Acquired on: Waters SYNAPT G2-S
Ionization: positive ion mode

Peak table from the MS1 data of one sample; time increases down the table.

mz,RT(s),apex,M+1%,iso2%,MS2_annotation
181.072,54,3.6e3,-,-,
415.964,54,3.4e3,-,-,
150.077,54,2.7e3,-,-,
132.987,54,2.7e3,-,-,
193.097,59,2.9e5,9,-,
166.072,59,6.4e4,-,-,C6H8N5O+
220.119,59,1.0e4,-,-,
127.039,59,6.5e3,13,-,
134.060,59,5.2e3,-,-,
149.046,59,4.1e3,-,-,
153.040,59,3.7e3,-,-,
110.035,59,2.9e3,-,-,
209.092,59,2.9e3,-,-,
231.145,59,2.8e3,-,-,
163.123,63,6.5e4,-,-,
132.080,63,2.6e4,-,-,
160.108,63,1.9e4,-,-,
130.065,63,1.4e4,11,-,
146.081,63,1.0e4,-,-,
325.052,63,1.0e4,17,-,
136.076,63,8.7e3,-,-,
262.128,63,8.4e3,-,-,
235.119,63,6.9e3,-,-,
202.118,63,5.9e3,-,-,
117.057,63,5.7e3,-,-,
106.065,63,5.2e3,-,-,
119.049,63,4.9e3,-,-,
123.044,63,4.7e3,-,-,
165.055,63,4.3e3,-,-,
180.102,63,4.3e3,-,-,
303.071,63,4.1e3,-,-,
120.081,63,3.9e3,-,-,
383.093,63,3.5e3,-,-,
149.021,63,3.3e3,-,-,
116.107,63,3.2e3,-,-,
184.059,63,3.0e3,-,-,
147.044,63,2.9e3,-,-,
230.113,63,2.7e3,-,-,
215.138,63,2.6e3,-,-,
212.053,63,2.6e3,-,-,
190.017,63,2.4e3,-,-,
353.083,63,2.4e3,-,-,
122.096,66,1.2e4,-,-,
163.087,66,8.5e3,-,-,
247.128,66,8.1e3,10,-,
284.019,66,8.1e3,-,-,
262.037,66,7.9e3,-,-,
216.032,66,7.6e3,-,-,
344.058,66,6.4e3,-,-,
300.107,66,5.9e3,-,-,
367.063,66,5.3e3,-,-,
306.002,66,4.1e3,-,-,
204.063,66,3.7e3,-,-,
136.931,66,3.1e3,-,-,
230.102,66,2.6e3,-,-,
202.144,66,2.6e3,-,-,
194.080,66,2.5e3,-,-,
241.154,71,2.3e4,17,2,
231.084,71,7.4e3,13,-,
198.074,71,3.4e3,-,-,
274.103,71,3.1e3,-,-,
121.065,71,2.8e3,-,-,
288.122,71,2.8e3,-,-,
199.108,74,8.3e3,13,-,
164.107,74,4.9e3,-,-,
245.161,74,4.6e3,-,-,
181.097,74,4.3e3,-,-,
185.066,74,3.4e3,-,-,
156.138,74,3.3e3,-,-,
150.055,74,3.0e3,-,-,
222.037,74,2.7e3,-,-,
174.124,79,7.1e4,9,-,
144.066,79,1.2e4,-,-,
326.086,79,9.6e3,-,-,
129.055,79,8.0e3,-,-,
181.049,79,6.7e3,-,-,
341.047,79,3.8e3,-,-,
185.092,79,3.3e3,-,-,
167.082,79,2.7e3,-,-,
276.144,83,4.6e4,-,-,
151.061,83,3.1e4,-,-,
343.063,83,1.5e4,-,-,
136.039,83,1.2e4,-,-,
125.023,83,8.7e3,-,-,
173.043,83,4.0e3,-,-,
256.118,83,4.0e3,-,-,
180.981,83,2.6e3,-,-,
177.102,87,3.3e5,-,-,
229.154,87,1.5e5,-,-,
153.066,87,6.1e4,7,-,
120.081,87,2.7e4,10,-,C8H10N+
179.118,87,1.9e4,10,-,
173.078,87,1.3e4,-,-,
218.138,87,9.8e3,-,-,
139.003,87,4.5e3,-,-,
103.054,87,3.3e3,-,-,
145.049,87,2.8e3,-,-,
182.067,91,1.8e4,-,-,
203.081,91,1.7e4,14,-,
260.149,91,1.6e4,-,-,
407.114,91,1.0e4,-,-,
175.086,91,7.4e3,-,-,
166.050,91,7.3e3,-,-,
168.063,91,6.9e3,-,-,
239.100,91,6.6e3,-,-,
184.060,91,3.5e3,-,-,
158.060,91,3.3e3,-,-,
154.050,94,7.3e4,7,-,
257.113,94,1.2e4,-,-,
311.073,94,1.2e4,-,-,
286.128,94,1.0e4,-,-,
195.912,94,2.6e3,-,-,
155.082,94,2.4e3,-,-,
262.165,99,4.6e4,-,-,
167.056,99,4.2e4,-,-,
150.091,99,1.9e4,-,-,
193.097,99,6.1e3,-,-,
139.050,99,3.8e3,-,-,
180.088,103,3.0e5,-,-,
367.149,103,1.8e4,-,-,C17H23N2O7+
223.106,103,1.4e4,-,-,
178.123,103,7.3e3,-,-,
164.070,103,5.6e3,-,-,
148.039,103,2.5e3,-,-,
230.139,103,2.4e3,-,-,
120.081,107,1.5e5,-,-,
302.159,107,1.5e5,13,-,
124.039,107,3.3e4,-,-,
242.100,107,2.0e4,-,-,
166.086,107,2.0e4,-,-,
181.097,107,1.8e4,-,-,
163.087,107,1.6e4,-,-,
127.039,107,1.5e4,-,-,
256.118,107,1.5e4,-,-,
152.033,107,1.3e4,-,-,
291.095,107,1.2e4,-,-,
183.077,107,8.8e3,-,-,
118.086,107,6.8e3,-,-,
138.091,107,6.8e3,-,-,
269.112,107,5.7e3,-,-,
209.092,107,5.3e3,-,-,
211.107,107,5.0e3,-,-,
110.035,107,4.7e3,-,-,
224.091,107,4.3e3,-,-,
303.071,107,4.2e3,-,-,
140.070,107,3.6e3,-,-,
121.076,107,3.5e3,-,-,
169.097,107,3.0e3,-,-,
213.088,107,2.8e3,-,-,
191.081,107,2.6e3,-,-,
166.070,107,2.6e3,-,-,
290.159,111,2.3e5,13,-,
182.079,111,1.8e4,-,-,
346.221,111,1.8e4,-,-,
129.055,111,1.6e4,-,-,
279.133,111,1.3e4,-,-,
148.112,111,1.3e4,-,-,
227.102,111,1.3e4,-,-,
221.091,111,1.1e4,-,-,
274.165,111,1.1e4,-,-,
164.107,111,9.0e3,-,-,
175.087,111,8.7e3,-,-,
353.084,111,8.1e3,27,-,
192.102,111,7.8e3,-,-,
208.097,111,7.5e3,-,-,
213.075,111,7.4e3,-,-,
217.104,111,7.4e3,-,-,
184.097,111,7.1e3,-,-,
196.096,111,7.1e3,-,-,
229.118,111,6.6e3,-,-,
254.102,111,6.0e3,-,-,
240.123,111,6.0e3,-,-,
116.071,111,5.7e3,-,-,
253.068,111,5.7e3,-,-,
194.117,111,5.6e3,-,-,
236.091,111,5.5e3,-,-,
234.076,111,5.0e3,-,-,
288.087,111,4.7e3,-,-,
225.074,111,4.7e3,-,-,
222.112,111,4.1e3,-,-,
171.064,111,3.8e3,-,-,
241.119,111,3.8e3,-,-,
382.113,111,3.3e3,-,-,
207.110,116,4.2e5,-,-,
121.028,116,7.2e4,-,-,
213.123,116,1.5e4,-,-,
209.128,116,1.3e4,-,-,
307.126,116,1.1e4,-,-,
201.123,116,1.1e4,-,-,
265.118,116,9.2e3,-,-,
283.128,116,8.4e3,-,-,
132.044,116,8.2e3,-,-,
139.039,116,8.0e3,-,-,
255.134,116,7.4e3,-,-,
403.156,116,7.4e3,-,-,
369.080,116,6.7e3,-,-,
439.120,116,6.4e3,-,-,
195.112,116,6.2e3,-,-,
339.068,116,6.2e3,-,-,
238.107,116,5.7e3,-,-,
